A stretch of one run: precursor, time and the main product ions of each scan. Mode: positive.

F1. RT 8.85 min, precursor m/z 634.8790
Vs [50-100%]: 226.952 | S [15-50%]: 146.976, 158.964, 184.077, 449.393, 449.441 | M [4-15%]: 104.106, 128.149, 133.103, 135.113, 238.117, 286.895, 357.344, 362.924

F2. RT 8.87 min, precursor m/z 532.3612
Vs [50-100%]: 532.359 | S [15-50%]: 226.953, 233.117, 324.869, 342.263, 362.934, 529.250, 529.401 | M [4-15%]: 199.151, 229.162, 260.922, 326.898, 474.399, 530.289

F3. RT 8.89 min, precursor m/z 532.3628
Vs [50-100%]: 532.361 | S [15-50%]: 205.116, 226.956, 263.931, 395.256, 398.793, 398.902, 419.197, 462.893 | M [4-15%]: 295.933, 327.951, 330.912, 362.927, 398.221

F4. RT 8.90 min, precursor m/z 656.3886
Vs [50-100%]: 207.999 | S [15-50%]: 449.411 | M [4-15%]: 104.106, 110.020, 163.074, 209.006, 336.929, 362.925, 404.917, 416.906, 472.910, 562.422, 569.374, 597.392

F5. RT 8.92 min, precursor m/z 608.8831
Vs [50-100%]: 200.953, 607.290 | S [15-50%]: 226.953 | M [4-15%]: 101.058, 228.958, 252.141, 333.237, 337.124, 459.204, 519.234, 547.277, 578.262, 605.411, 606.964

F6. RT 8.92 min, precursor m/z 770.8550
Vs [50-100%]: 184.074, 226.954, 362.930 | S [15-50%]: 158.963, 185.164, 200.961, 301.214, 409.232, 430.922, 431.921, 447.290, 505.195, 638.407, 768.603

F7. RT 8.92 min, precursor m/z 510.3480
Vs [50-100%]: 510.349 | S [15-50%]: 181.089, 184.898, 240.893, 305.920, 347.133, 384.867, 485.806, 507.345, 508.548 | M [4-15%]: 306.895, 329.260, 372.901, 471.356

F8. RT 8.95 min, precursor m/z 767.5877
Vs [50-100%]: 184.072, 226.953 | S [15-50%]: 185.076, 362.925, 430.946 | M [4-15%]: 104.109, 158.960, 227.951, 294.939, 336.941, 354.198, 362.987, 378.904, 430.911

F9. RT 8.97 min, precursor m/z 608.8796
Vs [50-100%]: 200.951 | S [15-50%]: 135.004, 193.081, 219.021, 226.946, 293.168, 304.907, 329.240, 425.177, 426.878, 444.029, 476.898, 606.870, 607.303

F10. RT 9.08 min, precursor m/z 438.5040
Vs [50-100%]: 438.501 | M [4-15%]: 121.065, 158.963, 187.227, 217.055, 224.883, 237.010, 248.987, 270.321, 295.254, 298.226, 435.249, 435.507, 436.533

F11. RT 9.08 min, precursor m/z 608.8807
Vs [50-100%]: 200.952 | S [15-50%]: 135.006, 226.949 | M [4-15%]: 158.965, 202.963, 209.128, 227.946, 265.108, 283.256, 294.946, 310.924, 336.915, 404.905, 607.375

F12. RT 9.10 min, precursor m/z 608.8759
Vs [50-100%]: 200.952 | S [15-50%]: 158.964, 336.920 | M [4-15%]: 129.987, 130.969, 206.054, 226.950, 299.127, 335.200, 393.305, 396.362, 404.915, 561.363, 607.355

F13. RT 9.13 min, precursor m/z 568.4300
Vs [50-100%]: 226.950 | S [15-50%]: 119.086, 133.101, 135.116, 145.101, 149.095, 157.100, 158.965, 175.149, 176.148, 183.119, 209.135, 249.166, 476.357

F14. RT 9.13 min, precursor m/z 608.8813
Vs [50-100%]: 200.951, 336.923 | S [15-50%]: 135.004, 145.903, 158.964, 226.956, 378.910, 403.198 | M [4-15%]: 111.038, 363.172, 545.394, 606.286, 606.394, 607.381

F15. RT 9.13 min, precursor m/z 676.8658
Vs [50-100%]: 200.952 | S [15-50%]: 99.923, 268.940, 336.927, 404.921, 573.320, 591.343 | M [4-15%]: 265.970, 337.226, 338.938, 574.323, 591.428, 592.338, 674.509

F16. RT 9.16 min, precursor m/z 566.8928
Vs [50-100%]: 158.965, 226.952 | S [15-50%]: 109.098 | M [4-15%]: 107.085, 149.130, 175.148, 213.130, 218.165, 227.955, 229.958, 297.217, 381.287, 476.360, 527.370

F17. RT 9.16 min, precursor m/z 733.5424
Vs [50-100%]: 393.297 | S [15-50%]: 226.953, 243.944, 360.325, 394.301, 395.303, 733.547 | M [4-15%]: 184.082, 255.988, 323.947, 336.934, 393.360, 404.907, 459.767

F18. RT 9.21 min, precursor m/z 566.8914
Vs [50-100%]: 158.963, 226.952 | S [15-50%]: 173.078 | M [4-15%]: 90.975, 174.084, 199.092, 212.115, 239.129, 263.174, 266.189, 294.940, 307.209, 462.349, 565.002

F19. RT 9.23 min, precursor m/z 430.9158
Vs [50-100%]: 158.963 | S [15-50%]: 226.948, 393.296 | M [4-15%]: 159.968, 281.174, 295.162, 303.034, 311.289, 320.350, 340.351, 357.239, 361.218, 423.165, 429.323

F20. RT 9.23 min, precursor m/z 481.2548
Vs [50-100%]: 301.138, 413.267 | S [15-50%]: 414.263, 438.515 | M [4-15%]: 123.044, 140.146, 189.017, 221.153, 310.942, 344.180, 347.214, 432.257, 462.339, 479.196

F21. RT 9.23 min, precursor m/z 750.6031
Vs [50-100%]: 413.265 | S [15-50%]: 414.270 | M [4-15%]: 228.948, 301.135, 339.023, 395.294, 412.180, 431.310, 434.860, 463.889, 588.992, 660.816, 682.472, 747.538

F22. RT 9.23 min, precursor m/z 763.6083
Vs [50-100%]: 393.295 | S [15-50%]: 184.072, 226.954, 394.296 | M [4-15%]: 135.006, 158.968, 216.927, 227.950, 252.024, 362.928, 371.223, 375.331, 492.978, 593.929

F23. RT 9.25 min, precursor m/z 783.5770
Vs [50-100%]: 393.296 | S [15-50%]: 184.074, 394.299, 413.265, 414.271 | M [4-15%]: 185.080, 321.194, 378.915, 380.000, 393.402, 395.299, 446.888, 781.479, 783.585

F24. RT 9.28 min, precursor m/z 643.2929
Vs [50-100%]: 643.291 | S [15-50%]: 127.114, 190.935, 210.000, 226.954, 244.977, 310.941, 472.903, 544.878, 582.858, 627.480 | M [4-15%]: 372.162, 511.372, 531.457

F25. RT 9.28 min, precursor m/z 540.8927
Vs [50-100%]: 200.954 | S [15-50%]: 129.989, 226.956 | M [4-15%]: 90.975, 107.966, 135.005, 173.072, 182.091, 195.068, 226.871, 267.979, 268.942, 270.969, 315.916

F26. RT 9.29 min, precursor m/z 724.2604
Vs [50-100%]: 683.232, 684.240 | S [15-50%]: 216.927, 218.922, 226.949, 228.963, 243.938, 245.944, 335.183, 346.210, 352.908, 530.862, 685.239, 686.243

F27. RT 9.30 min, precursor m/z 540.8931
Vs [50-100%]: 200.952 | S [15-50%]: 158.966 | M [4-15%]: 130.988, 197.976, 226.953, 240.997, 242.935, 260.880, 268.929, 327.208, 364.148, 538.382, 538.584, 539.356

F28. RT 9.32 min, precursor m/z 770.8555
Vs [50-100%]: 226.956, 362.928, 430.917 | S [15-50%]: 184.075, 432.937, 498.901, 566.887, 634.867, 767.575, 768.578 | M [4-15%]: 265.964, 293.957, 396.229, 567.871

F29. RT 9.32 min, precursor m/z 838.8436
Vs [50-100%]: 430.916, 566.907 | S [15-50%]: 158.957, 226.953, 294.940, 337.289, 420.917, 498.899, 568.901, 593.784, 634.872, 635.878, 702.864, 838.841

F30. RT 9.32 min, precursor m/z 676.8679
Vs [50-100%]: 200.953, 336.928 | S [15-50%]: 177.092, 184.893, 216.939, 216.991, 267.115, 337.936, 348.254, 378.936, 389.876, 397.097, 404.910, 610.293

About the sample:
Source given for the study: Scleractinia
Acquired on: maXis
Preparation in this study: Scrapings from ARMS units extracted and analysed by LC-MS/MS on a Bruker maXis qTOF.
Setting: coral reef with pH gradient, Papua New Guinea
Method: maXis qTOF LC-MS
Material: ARMS unit scrapings
Project: Papua New Guinea pH gradient ARMS
